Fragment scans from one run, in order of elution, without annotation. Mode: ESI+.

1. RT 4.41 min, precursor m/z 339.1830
[339.1827, 1000]  [329.1653, 21]  [147.0925, 21]  [107.0553, 20]  [105.0406, 20]  [311.1576, 19]  [321.1703, 18]  [311.1881, 17]  [131.0565, 16]  [118.9885, 15]  [183.0948, 13]  [181.0336, 13]  [134.0843, 11]  [121.0741, 10]  [152.9970, 10]  [119.0581, 9]  [155.0638, 9]  [159.0069, 9]  [142.0520, 9]  [200.1337, 9]  [201.1456, 9]  [187.1290, 9]

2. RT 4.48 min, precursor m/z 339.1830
[339.1829, 1000]  [311.1895, 35]  [171.0980, 27]  [159.0919, 25]  [119.0568, 25]  [213.0271, 25]  [189.0326, 23]  [107.0592, 22]  [135.0520, 21]  [131.0544, 21]  [105.0401, 20]  [155.0600, 19]  [175.1244, 18]  [236.8600, 18]  [159.0106, 17]  [207.0445, 17]  [253.1017, 17]  [143.0580, 17]  [111.0144, 16]  [260.0725, 16]  [122.9864, 16]  [273.1022, 16]

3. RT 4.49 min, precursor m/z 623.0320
[623.0313, 1000]  [540.0046, 870]  [477.9852, 313]  [558.0151, 248]  [393.9628, 171]  [455.9828, 169]  [475.9896, 159]  [413.9720, 114]  [415.9647, 94]  [331.9443, 88]  [541.0056, 85]  [351.9509, 68]  [457.9782, 48]  [289.9299, 47]  [478.9799, 41]  [353.9459, 40]  [125.9637, 37]  [395.9598, 36]

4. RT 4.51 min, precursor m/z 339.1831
[339.1816, 1000]  [105.0387, 39]  [131.0584, 32]  [135.0889, 31]  [97.0694, 27]  [123.0533, 23]  [199.1296, 23]  [177.0202, 21]  [157.0807, 21]  [181.0818, 20]  [117.0413, 19]  [161.1042, 19]  [188.8981, 18]  [175.0917, 17]  [291.1074, 17]  [226.0252, 17]  [129.0441, 16]  [140.9945, 16]  [259.0466, 16]  [312.8996, 16]  [119.0552, 15]  [251.1250, 15]

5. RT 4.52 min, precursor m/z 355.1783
[355.1784, 1000]  [353.1640, 249]  [329.1673, 30]  [145.0752, 25]  [105.0386, 24]  [121.0712, 23]  [171.0935, 22]  [253.0731, 20]  [327.1485, 20]  [299.1849, 20]  [147.0572, 19]  [328.1609, 19]  [147.0918, 19]  [133.0713, 18]  [187.1252, 17]  [325.1464, 17]  [330.1625, 16]  [151.0533, 16]  [227.1221, 15]  [241.1376, 15]  [267.0891, 15]  [175.1281, 15]

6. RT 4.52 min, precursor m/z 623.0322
[623.0321, 1000]  [540.0042, 826]  [477.9847, 302]  [558.0167, 272]  [475.9886, 182]  [455.9825, 175]  [393.9635, 155]  [415.9651, 113]  [413.9697, 100]  [541.0080, 89]  [331.9426, 71]  [351.9496, 67]  [457.9789, 56]  [289.9304, 44]

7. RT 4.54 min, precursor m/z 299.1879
[183.0947, 1000]  [145.0748, 989]  [105.0402, 980]  [147.0917, 945]  [299.1896, 933]  [169.0796, 928]  [281.1761, 884]  [159.0934, 842]  [143.0595, 827]  [131.0589, 809]  [157.0765, 807]  [241.1413, 807]  [253.1799, 794]  [171.0948, 791]  [107.0559, 722]  [93.0370, 721]  [119.0573, 720]  [133.0750, 702]  [175.0901, 691]  [197.1126, 633]  [239.1275, 577]  [211.1300, 557]

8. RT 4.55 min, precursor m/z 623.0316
[623.0316, 1000]  [540.0037, 832]  [477.9858, 313]  [558.0152, 274]  [393.9626, 173]  [475.9889, 155]  [455.9833, 149]  [413.9691, 110]  [415.9666, 105]  [541.0054, 90]  [331.9429, 87]  [351.9505, 65]  [289.9286, 58]  [457.9782, 48]  [353.9452, 45]  [478.9844, 41]  [395.9599, 39]

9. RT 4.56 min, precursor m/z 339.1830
[339.1830, 1000]  [107.0571, 155]  [143.0594, 105]  [147.0927, 78]  [123.0896, 76]  [185.1137, 74]  [161.0716, 72]  [182.0864, 71]  [183.0935, 71]  [133.0718, 68]  [179.1167, 68]  [105.0405, 65]  [270.9496, 65]  [213.0971, 62]  [281.3273, 62]  [191.1259, 58]  [211.0922, 54]  [144.0680, 53]  [215.0524, 53]  [213.1461, 52]  [257.9658, 52]  [194.9133, 50]

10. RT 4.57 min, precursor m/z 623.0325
[623.0323, 1000]  [540.0038, 813]  [477.9851, 287]  [558.0146, 249]  [393.9633, 176]  [475.9896, 159]  [455.9834, 141]  [415.9649, 104]  [413.9696, 100]  [541.0083, 88]  [331.9438, 67]  [457.9787, 50]  [351.9503, 46]  [289.9299, 45]  [311.9393, 37]

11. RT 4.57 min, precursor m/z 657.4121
[339.1828, 1000]  [341.1982, 804]  [340.1867, 224]  [342.2019, 163]  [343.2147, 91]  [355.1781, 47]  [357.2019, 29]  [337.1680, 27]

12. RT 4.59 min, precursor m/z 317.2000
[105.0403, 1000]  [119.0568, 933]  [145.0762, 884]  [159.0940, 854]  [131.0583, 850]  [133.0752, 724]  [171.0944, 723]  [161.0731, 706]  [197.1132, 689]  [107.0545, 679]  [93.0377, 672]  [157.0772, 669]  [121.0732, 625]  [183.0959, 616]  [173.1105, 612]  [147.0918, 585]  [199.1288, 529]  [299.1880, 500]  [135.0896, 495]  [143.0597, 490]  [177.0685, 485]  [91.0224, 483]

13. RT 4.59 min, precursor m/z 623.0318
[623.0323, 1000]  [540.0029, 867]  [477.9844, 307]  [558.0153, 277]  [475.9903, 206]  [393.9627, 183]  [455.9832, 152]  [415.9665, 114]  [541.0063, 98]  [413.9702, 90]  [331.9437, 70]  [351.9511, 67]  [353.9475, 46]  [457.9761, 46]  [289.9283, 39]

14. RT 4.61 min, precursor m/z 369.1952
[369.1933, 1000]  [151.0858, 70]  [140.9995, 64]  [169.0792, 60]  [157.0769, 60]  [93.0394, 59]  [119.0520, 56]  [206.9113, 52]  [133.0773, 48]  [276.9714, 46]  [217.0433, 45]  [149.0716, 44]  [183.0982, 44]  [197.0768, 43]  [309.1221, 41]  [98.9458, 40]  [355.1504, 40]  [110.9499, 40]  [197.1112, 40]  [355.9368, 39]

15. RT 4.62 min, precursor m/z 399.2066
[399.2064, 1000]  [339.1821, 415]  [340.1856, 92]  [373.1591, 42]  [355.1489, 37]  [391.1731, 35]  [131.0593, 25]  [392.1757, 22]  [133.0760, 22]  [105.0392, 22]  [98.9448, 21]  [145.0754, 20]  [374.1614, 20]  [211.1298, 17]  [143.0607, 17]  [397.1639, 17]  [356.1513, 16]  [397.1848, 16]  [147.0919, 15]  [341.1962, 15]  [337.1375, 15]  [171.0940, 14]

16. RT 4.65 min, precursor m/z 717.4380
[341.1984, 1000]  [399.2066, 711]  [339.1833, 315]  [342.2021, 252]  [400.2107, 167]  [299.1877, 136]  [337.0942, 84]  [343.2120, 74]  [340.1873, 68]  [338.0966, 64]  [135.0901, 56]  [579.3813, 48]  [271.1927, 40]  [243.1236, 40]  [401.2137, 38]  [159.0929, 37]  [145.0763, 37]  [253.1807, 36]  [203.1597, 33]  [173.1100, 31]  [355.1783, 31]  [551.3850, 30]

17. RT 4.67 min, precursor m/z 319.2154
[145.0761, 1000]  [119.0573, 998]  [143.0604, 958]  [157.0769, 867]  [159.0931, 852]  [301.2029, 835]  [147.0918, 809]  [163.0887, 734]  [107.0558, 723]  [171.0941, 697]  [133.0746, 694]  [131.0584, 690]  [105.0398, 655]  [173.1103, 634]  [185.1108, 593]  [135.0903, 552]  [93.0378, 533]  [199.1279, 530]  [161.0725, 510]  [223.1301, 459]  [121.0724, 435]  [255.1948, 416]

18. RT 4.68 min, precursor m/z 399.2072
[399.2053, 1000]  [339.1814, 708]  [341.1978, 682]  [340.1903, 191]  [397.1904, 117]  [342.2003, 84]  [313.1707, 71]  [331.1820, 70]  [337.1635, 66]  [157.0793, 65]  [151.0507, 51]  [177.0224, 48]  [375.1777, 46]  [91.0236, 45]  [115.9319, 42]  [357.1634, 40]  [133.0741, 37]  [195.0664, 37]  [119.0575, 36]  [165.0669, 35]  [393.1880, 35]  [169.0780, 35]

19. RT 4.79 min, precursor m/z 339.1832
[339.1834, 1000]  [133.0744, 88]  [331.1850, 82]  [105.0422, 80]  [93.0378, 80]  [135.0889, 68]  [149.0732, 59]  [167.0131, 57]  [109.0344, 56]  [171.0943, 52]  [95.0537, 50]  [159.0926, 50]  [337.1665, 49]  [185.0734, 46]  [109.0693, 44]  [143.0728, 42]  [307.1208, 40]  [213.0000, 40]  [225.0667, 40]  [186.9013, 39]  [119.0552, 38]  [215.0905, 38]

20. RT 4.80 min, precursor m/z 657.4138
[341.1985, 1000]  [339.1830, 395]  [342.2023, 220]  [340.1871, 85]  [357.1947, 57]  [343.2097, 40]

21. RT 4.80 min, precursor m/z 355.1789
[355.1783, 1000]  [119.0562, 31]  [325.1414, 27]  [81.0372, 22]  [297.1391, 20]  [197.1159, 19]  [197.0310, 18]  [196.0710, 17]  [255.0846, 17]  [160.0915, 17]  [353.1671, 17]  [144.9050, 16]  [121.0396, 16]  [245.0964, 16]  [155.0603, 16]  [131.0564, 15]  [149.1121, 15]  [271.1457, 15]  [169.0804, 15]  [311.1496, 15]  [207.0775, 15]  [132.0596, 14]

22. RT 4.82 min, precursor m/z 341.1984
[341.1978, 1000]  [339.1833, 409]  [107.0550, 80]  [133.0729, 44]  [119.0566, 35]  [142.0556, 35]  [145.0754, 34]  [265.1165, 31]  [67.0188, 30]  [183.0923, 28]  [147.0910, 27]  [297.1299, 27]  [169.0793, 26]  [159.0135, 25]  [325.2002, 25]  [121.0722, 24]  [149.1118, 24]  [157.0796, 24]

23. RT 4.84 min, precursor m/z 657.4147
[341.1986, 1000]  [339.1829, 966]  [342.2018, 215]  [340.1869, 210]  [357.1940, 157]  [343.2131, 102]  [355.1764, 33]  [358.1979, 29]  [344.2160, 22]

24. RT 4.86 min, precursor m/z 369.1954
[369.1949, 1000]  [164.0599, 63]  [185.0778, 60]  [91.0227, 41]  [161.0224, 39]  [133.0764, 39]  [173.0700, 37]  [203.0908, 36]  [367.1761, 34]  [83.0536, 33]  [239.1536, 32]  [183.0116, 31]  [247.9163, 30]  [165.0667, 30]  [171.0939, 28]  [275.1167, 26]  [157.0419, 26]  [235.0866, 26]  [149.0724, 26]  [172.0708, 26]  [269.9249, 26]

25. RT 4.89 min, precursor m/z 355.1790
[355.1787, 1000]  [133.0744, 186]  [353.1566, 141]  [335.1475, 130]  [155.0596, 106]  [121.0687, 86]  [171.0957, 83]  [91.0226, 80]  [188.9012, 76]  [172.0984, 71]  [98.9422, 69]  [121.0377, 67]  [179.0536, 64]  [159.0642, 61]  [165.0949, 60]  [255.1997, 58]  [111.0143, 56]  [195.0792, 55]  [325.1162, 55]  [195.0466, 53]  [311.1504, 52]  [186.0748, 52]

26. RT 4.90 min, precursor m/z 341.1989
[341.1974, 1000]  [339.1849, 239]  [147.0566, 85]  [133.0747, 70]  [81.0361, 60]  [130.9755, 56]  [155.0623, 45]  [323.1443, 42]  [151.0491, 42]  [223.1306, 37]  [117.0398, 36]  [121.0417, 36]  [154.0516, 35]  [212.8931, 34]

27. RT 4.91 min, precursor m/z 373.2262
[373.2270, 1000]  [371.1718, 139]  [371.2043, 125]  [247.9170, 62]  [105.0376, 58]  [169.0779, 56]  [183.0933, 52]  [269.1843, 51]  [353.9519, 41]  [163.0513, 39]  [215.0889, 39]  [331.9855, 38]  [100.9414, 38]  [263.1008, 37]  [204.0890, 35]  [195.0930, 35]  [201.1035, 35]  [194.0990, 34]  [285.0935, 34]  [131.0583, 32]  [148.9875, 32]  [334.9159, 31]

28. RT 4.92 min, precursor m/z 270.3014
[270.3010, 1000]  [186.2014, 292]  [184.1853, 27]  [102.0970, 27]  [187.2057, 25]  [105.0375, 12]  [121.0758, 11]  [171.0966, 9]  [145.0764, 9]  [157.0781, 8]  [119.0560, 8]  [143.0607, 8]  [107.0546, 7]  [173.1146, 7]  [123.0888, 6]  [185.1120, 6]  [116.9567, 6]  [129.0437, 6]

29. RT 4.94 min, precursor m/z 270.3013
[270.3011, 1000]  [186.2005, 304]  [187.2049, 37]  [102.0967, 37]  [184.1835, 31]  [105.0388, 13]  [183.0958, 10]  [197.1152, 10]  [133.0743, 8]  [185.0736, 7]  [185.1115, 7]  [158.1699, 6]  [160.9005, 6]  [147.0926, 6]  [159.0937, 6]

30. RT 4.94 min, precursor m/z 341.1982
[341.1988, 1000]  [339.1820, 114]  [159.0926, 24]  [147.0881, 23]  [171.0948, 21]  [105.0378, 20]  [107.0520, 20]  [157.0742, 19]  [225.9943, 19]  [119.0596, 19]  [212.1323, 19]  [95.0511, 19]  [255.1969, 19]  [127.0073, 18]  [197.1138, 18]

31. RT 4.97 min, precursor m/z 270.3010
[270.3013, 1000]  [186.2004, 238]  [187.2034, 39]  [158.1659, 32]  [184.1835, 24]  [185.1117, 19]  [213.1473, 16]  [157.0755, 15]  [159.0933, 15]  [102.0967, 14]  [142.0533, 14]  [201.1420, 14]  [145.0760, 12]  [105.0403, 11]  [211.1320, 11]  [84.9256, 11]  [173.0732, 11]  [141.0425, 11]  [109.0722, 10]  [131.0585, 10]  [170.0826, 10]  [135.0881, 10]

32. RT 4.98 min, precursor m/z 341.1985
[341.1984, 1000]  [339.1823, 76]  [105.0405, 41]  [169.0800, 26]  [147.0902, 25]  [187.1262, 24]  [325.2035, 23]  [119.0558, 22]  [175.0846, 22]  [167.0686, 20]  [149.0710, 17]  [157.0741, 17]  [109.0726, 17]  [109.0357, 16]  [199.1275, 16]  [110.0314, 16]  [226.8923, 16]  [130.9708, 16]  [142.0009, 16]  [323.1844, 16]  [185.1189, 15]  [159.0931, 15]

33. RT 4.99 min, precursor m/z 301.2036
[145.0756, 1000]  [157.0769, 990]  [119.0565, 810]  [143.0596, 784]  [171.0941, 717]  [105.0396, 699]  [159.0932, 663]  [133.0753, 633]  [131.0585, 628]  [107.0557, 550]  [121.0724, 510]  [199.1277, 497]  [93.0378, 478]  [147.0923, 440]  [161.0732, 417]  [175.0898, 411]  [185.1119, 409]  [109.0717, 362]  [161.1080, 359]  [213.1439, 357]  [81.0355, 344]  [95.0538, 342]

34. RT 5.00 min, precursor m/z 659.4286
[341.1983, 1000]  [339.1814, 237]  [342.2033, 177]  [343.2122, 166]  [355.1788, 144]  [340.1861, 86]  [327.2170, 84]  [343.1787, 56]  [325.2059, 47]  [358.2005, 46]  [357.1927, 38]  [356.1773, 32]  [355.2166, 31]  [345.2191, 28]  [359.2086, 27]  [338.1689, 26]  [326.2056, 23]  [133.0728, 20]  [328.2219, 20]

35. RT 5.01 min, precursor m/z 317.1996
[119.0567, 1000]  [145.0751, 984]  [161.0730, 780]  [105.0396, 779]  [133.0746, 743]  [147.0910, 705]  [107.0548, 681]  [149.0713, 644]  [93.0374, 615]  [147.0561, 573]  [143.0597, 537]  [131.0586, 535]  [183.0945, 515]  [173.1095, 485]  [157.0776, 472]  [159.0926, 447]  [171.0946, 441]  [121.0736, 425]  [129.0417, 419]  [95.0536, 408]  [175.0914, 401]  [197.1134, 386]

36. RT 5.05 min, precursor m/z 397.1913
[397.1909, 1000]  [337.1668, 386]  [327.2188, 59]  [338.1684, 59]  [339.1808, 22]  [328.2238, 11]  [355.1799, 11]  [293.1748, 9]  [105.0404, 9]  [143.0598, 9]  [107.0556, 8]

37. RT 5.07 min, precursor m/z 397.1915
[397.1913, 1000]  [337.1669, 369]  [338.1706, 77]  [327.2188, 30]  [339.1779, 30]  [355.1813, 12]  [293.1751, 10]  [133.0766, 10]  [121.0739, 10]  [157.0772, 8]  [165.0665, 8]

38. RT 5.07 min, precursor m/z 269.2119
[157.0772, 1000]  [269.2116, 882]  [143.0595, 854]  [186.2011, 715]  [159.0927, 698]  [169.0784, 698]  [171.0947, 676]  [173.1127, 529]  [119.0563, 494]  [183.0934, 470]  [185.1122, 459]  [227.1609, 440]  [147.0900, 410]  [105.0420, 408]  [213.1437, 381]  [187.1244, 373]  [211.1270, 344]  [199.1266, 314]  [107.0543, 302]  [225.1435, 297]  [145.0750, 277]  [121.0742, 273]

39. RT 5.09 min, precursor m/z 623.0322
[623.0315, 1000]  [540.0042, 932]  [477.9856, 342]  [558.0151, 314]  [475.9893, 223]  [393.9624, 186]  [455.9836, 170]  [413.9691, 126]  [415.9655, 122]  [541.0054, 114]  [331.9425, 104]  [351.9514, 84]  [457.9795, 62]  [289.9317, 60]  [353.9456, 50]  [291.9254, 44]  [269.9224, 43]  [287.9335, 42]  [478.9829, 41]

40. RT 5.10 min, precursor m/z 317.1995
[133.0755, 1000]  [131.0589, 967]  [145.0760, 913]  [119.0573, 847]  [105.0401, 781]  [147.0925, 760]  [159.0927, 749]  [107.0555, 705]  [157.0756, 684]  [161.0728, 612]  [147.0545, 597]  [149.0708, 586]  [171.0941, 569]  [173.1102, 561]  [121.0728, 546]  [175.0892, 526]  [135.0539, 522]  [155.0610, 490]  [195.0968, 489]  [173.0743, 483]  [183.0950, 482]  [143.0594, 478]

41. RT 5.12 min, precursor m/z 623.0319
[623.0321, 1000]  [540.0042, 992]  [477.9856, 362]  [558.0155, 336]  [475.9893, 237]  [393.9627, 232]  [455.9829, 201]  [413.9693, 168]  [415.9661, 146]  [331.9428, 134]  [541.0063, 111]  [351.9516, 85]  [289.9297, 72]  [457.9782, 68]  [269.9241, 67]  [329.9470, 47]  [353.9472, 46]  [478.9867, 46]  [291.9278, 45]  [373.9562, 44]  [290.9149, 43]  [287.9352, 41]

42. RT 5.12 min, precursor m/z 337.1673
[337.1666, 1000]  [188.8972, 81]  [244.9019, 79]  [157.0766, 71]  [105.0396, 65]  [143.0590, 63]  [93.0373, 61]  [215.1244, 59]  [137.0706, 55]  [155.0652, 55]  [159.0948, 53]  [219.1262, 52]  [173.0731, 49]  [119.0567, 48]  [228.1689, 47]  [217.0634, 43]  [109.0358, 42]  [147.0949, 42]  [291.1110, 41]  [133.0726, 40]  [258.8616, 39]  [165.0678, 39]

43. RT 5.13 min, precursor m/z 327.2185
[327.2185, 1000]  [282.2649, 181]  [159.0933, 158]  [325.1983, 153]  [93.0370, 141]  [213.1462, 126]  [173.1093, 114]  [74.0247, 107]  [107.0567, 105]  [91.0247, 104]  [163.0886, 100]  [227.1596, 99]  [81.0373, 89]  [145.0756, 89]  [147.0893, 89]  [294.2662, 81]  [155.0636, 79]  [121.0738, 73]  [123.0881, 73]  [141.0335, 70]  [105.0392, 67]  [109.0313, 66]

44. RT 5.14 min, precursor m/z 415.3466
[115.0576, 1000]  [116.0415, 334]  [70.0296, 168]  [379.3235, 136]  [380.3099, 125]  [398.3191, 88]  [133.0704, 80]  [397.3355, 74]  [158.0577, 63]  [361.3134, 59]  [415.3472, 53]  [97.0445, 51]  [141.0395, 45]  [113.0421, 42]  [333.3151, 29]  [399.3229, 26]  [334.2984, 22]  [112.0464, 22]  [117.0450, 22]  [265.2386, 21]  [381.3135, 21]

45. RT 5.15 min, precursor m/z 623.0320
[623.0319, 1000]  [540.0046, 773]  [477.9852, 264]  [558.0153, 262]  [475.9897, 198]  [455.9836, 167]  [393.9640, 160]  [415.9661, 125]  [413.9696, 115]  [541.0051, 91]  [331.9435, 85]  [351.9499, 59]  [457.9789, 45]  [289.9314, 40]  [353.9474, 40]  [269.9220, 37]  [333.9412, 37]

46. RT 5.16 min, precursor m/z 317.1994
[145.0763, 1000]  [133.0747, 931]  [107.0551, 813]  [105.0394, 769]  [171.0948, 703]  [185.1108, 700]  [159.0933, 691]  [157.0757, 688]  [119.0571, 685]  [163.0525, 670]  [131.0585, 667]  [143.0591, 663]  [161.0722, 630]  [173.1095, 595]  [147.0910, 593]  [197.1111, 575]  [93.0379, 543]  [91.0221, 536]  [135.0901, 511]  [121.0738, 504]  [199.0928, 470]  [135.0544, 431]

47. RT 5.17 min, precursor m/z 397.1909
[397.1909, 1000]  [337.1670, 211]  [338.1690, 48]  [339.1799, 11]  [293.1756, 10]  [115.0578, 8]  [107.0564, 7]  [70.0293, 5]

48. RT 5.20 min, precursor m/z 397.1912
[397.1911, 1000]  [337.1674, 242]  [338.1708, 51]  [339.1810, 50]  [293.1746, 16]  [107.0550, 9]  [121.0724, 8]  [355.1785, 8]  [159.0584, 8]  [115.9318, 8]  [145.0769, 7]  [123.0938, 6]  [95.0538, 6]  [201.1438, 6]  [236.1486, 6]  [93.0358, 5]  [297.1728, 5]

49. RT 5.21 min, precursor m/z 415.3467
[115.0574, 1000]  [116.0418, 409]  [70.0292, 201]  [379.3213, 155]  [398.3249, 130]  [397.3338, 108]  [116.0618, 102]  [133.0712, 89]  [361.3096, 83]  [415.3418, 82]  [380.3132, 64]  [339.1561, 60]  [141.0418, 56]  [97.0442, 53]  [158.0555, 49]  [336.3122, 49]  [381.3073, 47]  [113.0417, 47]  [399.3232, 47]  [121.0738, 47]  [119.0539, 43]  [334.2931, 39]

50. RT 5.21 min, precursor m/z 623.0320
[623.0326, 1000]  [540.0040, 824]  [477.9863, 285]  [558.0153, 253]  [475.9888, 200]  [393.9629, 168]  [413.9713, 128]  [455.9818, 123]  [415.9664, 107]  [541.0048, 102]  [331.9418, 84]  [457.9780, 62]  [351.9513, 61]  [289.9304, 57]  [353.9470, 46]  [269.9229, 36]  [311.9353, 35]

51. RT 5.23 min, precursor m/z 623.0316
[623.0317, 1000]  [540.0041, 835]  [477.9852, 313]  [558.0152, 259]  [475.9901, 184]  [455.9824, 163]  [393.9643, 163]  [415.9651, 130]  [413.9689, 108]  [541.0070, 87]  [331.9431, 76]  [351.9497, 71]  [457.9778, 56]  [353.9472, 43]  [478.9811, 38]  [269.9216, 36]

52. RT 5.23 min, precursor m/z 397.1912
[337.1661, 1000]  [397.1902, 368]  [338.1690, 145]  [163.0506, 109]  [119.0573, 65]  [339.1784, 62]  [171.0926, 58]  [135.0546, 57]  [143.0602, 46]  [147.0570, 44]  [91.0219, 38]  [117.0412, 34]  [175.0543, 33]  [107.0548, 28]  [131.0584, 25]  [159.0909, 24]  [145.0402, 23]  [145.0756, 20]

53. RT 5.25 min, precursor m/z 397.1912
[337.1664, 1000]  [338.1713, 203]  [135.0542, 125]  [119.0576, 122]  [397.1908, 119]  [163.0518, 102]  [117.0413, 54]  [107.0549, 52]  [159.0931, 41]  [133.0739, 40]  [91.0215, 39]  [175.0544, 39]  [339.1742, 36]  [131.0581, 35]  [147.0551, 34]  [185.1105, 33]  [157.0771, 27]  [171.0951, 27]  [143.0602, 26]  [93.0392, 26]  [269.1766, 25]  [173.1123, 22]

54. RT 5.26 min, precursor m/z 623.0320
[623.0312, 1000]  [540.0034, 810]  [477.9851, 307]  [558.0148, 272]  [393.9620, 205]  [475.9901, 177]  [455.9836, 162]  [541.0068, 123]  [415.9654, 116]  [413.9695, 106]  [331.9433, 102]  [351.9517, 63]  [457.9788, 56]  [289.9299, 51]  [373.9563, 46]  [125.9640, 40]  [290.9156, 35]

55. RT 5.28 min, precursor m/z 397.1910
[337.1662, 1000]  [397.1912, 167]  [338.1703, 144]  [119.0570, 118]  [163.0515, 116]  [339.1826, 101]  [135.0535, 95]  [117.0419, 69]  [131.0580, 66]  [133.0756, 61]  [93.0385, 60]  [173.1098, 53]  [143.0598, 49]  [171.0949, 48]  [107.0571, 43]  [327.2146, 42]  [185.1118, 37]  [145.0755, 34]  [91.0231, 33]  [95.0556, 32]  [159.0918, 30]  [129.0443, 29]

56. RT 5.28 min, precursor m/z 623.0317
[623.0308, 1000]  [540.0035, 852]  [477.9850, 358]  [558.0146, 276]  [393.9623, 191]  [455.9811, 169]  [475.9903, 157]  [413.9707, 118]  [541.0061, 114]  [415.9662, 107]  [331.9431, 89]  [289.9306, 63]  [351.9515, 57]  [457.9789, 54]  [353.9458, 42]  [559.0220, 39]  [290.9164, 38]

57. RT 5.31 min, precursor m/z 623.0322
[623.0325, 1000]  [540.0037, 878]  [477.9849, 329]  [558.0147, 292]  [475.9901, 230]  [393.9634, 207]  [455.9818, 200]  [415.9669, 148]  [413.9700, 129]  [331.9420, 108]  [351.9504, 99]  [541.0063, 98]  [289.9311, 65]  [395.9592, 51]  [457.9795, 48]  [269.9218, 48]  [333.9400, 42]  [329.9472, 40]  [125.9635, 40]  [411.9764, 37]  [478.9814, 37]  [373.9571, 37]

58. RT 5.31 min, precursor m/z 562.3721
[562.3724, 1000]  [104.0768, 852]  [132.0747, 247]  [178.0856, 116]  [335.1724, 34]  [252.1331, 33]  [105.0396, 28]  [327.2195, 23]  [357.1684, 23]  [373.1933, 21]  [343.2115, 20]  [395.2422, 20]  [86.0624, 19]  [285.1157, 19]  [165.0723, 19]  [185.1137, 19]  [363.1705, 19]  [339.1778, 18]

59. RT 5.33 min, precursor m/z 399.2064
[399.2067, 1000]  [339.1820, 220]  [397.1917, 116]  [337.1664, 63]  [340.1853, 56]  [338.1676, 24]  [357.1961, 10]  [107.0568, 9]  [133.0758, 9]  [119.0564, 8]  [341.1900, 8]  [159.0936, 8]  [91.0220, 7]  [135.0533, 7]  [147.0545, 6]  [165.1047, 6]  [95.0202, 6]  [145.0768, 6]  [175.0910, 6]  [281.1832, 6]  [157.0772, 5]  [296.2823, 5]

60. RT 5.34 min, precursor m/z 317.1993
[133.0740, 1000]  [131.0587, 992]  [119.0571, 977]  [143.0600, 924]  [171.0935, 816]  [145.0750, 771]  [105.0398, 748]  [173.1089, 710]  [121.0727, 699]  [93.0373, 682]  [159.0935, 677]  [161.0723, 670]  [157.0770, 664]  [173.0734, 603]  [147.0916, 600]  [107.0558, 578]  [159.0568, 522]  [117.0417, 516]  [169.0784, 515]  [147.0545, 497]  [201.1058, 494]  [135.0915, 488]

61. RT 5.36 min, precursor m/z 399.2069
[399.2068, 1000]  [339.1829, 251]  [340.1865, 49]  [397.1928, 14]  [109.0721, 8]  [373.1573, 7]  [341.1928, 7]  [133.0742, 6]  [355.1478, 6]  [329.1683, 6]  [121.0726, 6]  [337.1671, 5]

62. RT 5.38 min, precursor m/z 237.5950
[98.9438, 1000]  [116.9586, 230]  [107.0548, 218]  [105.0386, 188]  [132.9307, 179]  [93.0385, 161]  [95.0552, 157]  [159.0926, 156]  [135.0910, 155]  [143.0598, 146]  [157.0764, 143]  [150.9447, 142]  [169.0782, 139]  [196.0735, 135]  [155.0585, 134]  [121.0730, 129]  [133.0724, 128]  [213.1425, 120]  [173.1116, 115]  [142.0530, 102]  [207.0136, 101]  [196.9903, 100]

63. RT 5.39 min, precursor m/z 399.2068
[399.2066, 1000]  [339.1827, 261]  [340.1863, 54]  [341.1882, 7]  [373.1604, 7]  [145.0754, 7]  [159.0932, 7]  [121.0722, 7]  [107.0549, 6]  [93.0377, 6]  [147.0926, 6]  [109.0717, 5]

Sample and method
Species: Lobophytum sp.
Mass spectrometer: maXis
Study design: Extracts of soft corals of the genus Lobophytum collected at Sabang Island were profiled by LC-MS/MS for diterpenes (cembranoids) and analysed by molecular networking.
Material: soft coral extract
Study: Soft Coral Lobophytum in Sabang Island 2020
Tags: Soft Coral, Diterpene, Cembranoids
